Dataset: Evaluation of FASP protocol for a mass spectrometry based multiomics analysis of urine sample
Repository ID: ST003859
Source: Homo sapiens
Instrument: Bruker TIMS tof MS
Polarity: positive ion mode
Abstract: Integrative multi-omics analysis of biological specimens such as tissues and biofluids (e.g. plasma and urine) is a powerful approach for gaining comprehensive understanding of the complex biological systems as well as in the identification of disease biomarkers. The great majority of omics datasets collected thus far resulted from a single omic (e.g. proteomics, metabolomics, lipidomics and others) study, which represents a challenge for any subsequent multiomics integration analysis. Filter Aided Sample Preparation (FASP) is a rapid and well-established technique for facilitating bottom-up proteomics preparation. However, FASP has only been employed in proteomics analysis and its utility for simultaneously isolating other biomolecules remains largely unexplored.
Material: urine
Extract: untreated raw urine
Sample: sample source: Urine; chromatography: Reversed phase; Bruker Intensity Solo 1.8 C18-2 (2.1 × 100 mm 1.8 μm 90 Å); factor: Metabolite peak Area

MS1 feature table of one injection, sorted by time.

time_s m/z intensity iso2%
302 743.329 1.7e3 -
302 239.097 6.5e3 -
302 303.187 3.7e3 -
302 55.053 2.1e3 -
302 651.216 2.0e3 -
303 374.132 4.1e3 -
303 274.161 3.8e3 -
303 197.041 2.1e3 -
303 440.207 1.9e3 -
304 209.125 6.3e3 -
304 112.074 3.4e3 -
304 85.027 2.6e3 -
304 320.092 1.9e3 -
304 379.117 1.8e3 -
304 331.091 4.5e3 -
304 595.214 3.5e3 -
304 84.079 3.0e3 -
304 366.127 2.1e3 -
304 94.064 1.7e3 -
305 664.247 5.5e3 -
305 171.085 5.3e3 -
305 149.043 5.3e3 -
305 372.171 3.6e3 -
305 146.058 1.9e3 -
305 541.182 1.9e3 -
305 205.094 1.9e3 -
305 349.134 5.8e3 -
305 209.089 4.7e3 -
305 350.121 3.8e3 42
305 333.101 3.6e3 -
305 192.063 3.1e3 -
305 200.125 2.7e3 -
305 156.062 2.6e3 -
305 567.305 2.5e3 -
305 69.044 2.3e3 -
305 277.081 2.3e3 -
305 152.068 2.0e3 -
305 93.068 2.0e3 -
305 296.156 1.9e3 -
305 448.150 1.8e3 -
305 699.238 1.8e3 -
305 65.037 1.8e3 -
306 355.082 6.3e3 -
306 462.129 4.3e3 -
306 271.104 3.9e3 -
306 230.078 3.6e3 -
306 331.124 3.4e3 -
306 733.281 3.2e3 -
306 218.136 2.6e3 -
306 229.094 2.4e3 -
306 367.686 1.9e3 -
306 516.173 1.9e3 -
307 103.052 9.0e3 -
307 324.096 7.5e3 -
307 332.130 5.9e3 -
307 664.224 4.3e3 -
307 124.048 4.1e3 -
307 278.065 3.3e3 -
307 260.055 2.7e3 -
307 281.062 1.8e3 -
307 53.038 9.1e3 -
307 51.022 8.3e3 -
307 53.001 3.6e3 -
307 275.065 2.7e3 -
307 339.064 1.9e3 -
308 50.014 9.1e3 -
308 77.037 7.3e3 -
308 276.176 7.2e3 -
308 251.096 5.6e3 -
308 91.053 5.0e3 -
308 350.096 3.5e3 -
308 383.125 3.4e3 -
308 79.053 3.0e3 -
308 366.172 2.4e3 -
308 229.115 7.0e3 -
308 434.138 6.6e3 -
308 285.140 5.9e3 -
308 649.236 4.2e3 -
308 212.088 3.6e3 -
308 385.166 3.3e3 -
308 243.166 3.3e3 -
308 242.074 2.9e3 -
308 718.272 2.5e3 -
308 338.166 2.5e3 -
308 735.994 2.4e3 -
308 369.124 2.2e3 -
308 173.126 2.1e3 -
308 114.064 1.9e3 -
308 319.169 1.9e3 -
309 282.115 2.3e3 -
309 269.145 2.0e3 -
309 238.104 1.8e3 -
309 661.792 4.8e3 -
309 398.143 3.4e3 17
309 254.134 2.7e3 -
309 362.150 2.7e3 -
309 288.176 2.6e3 -
309 222.076 2.1e3 -
310 305.081 6.9e3 -
310 293.145 5.1e3 -
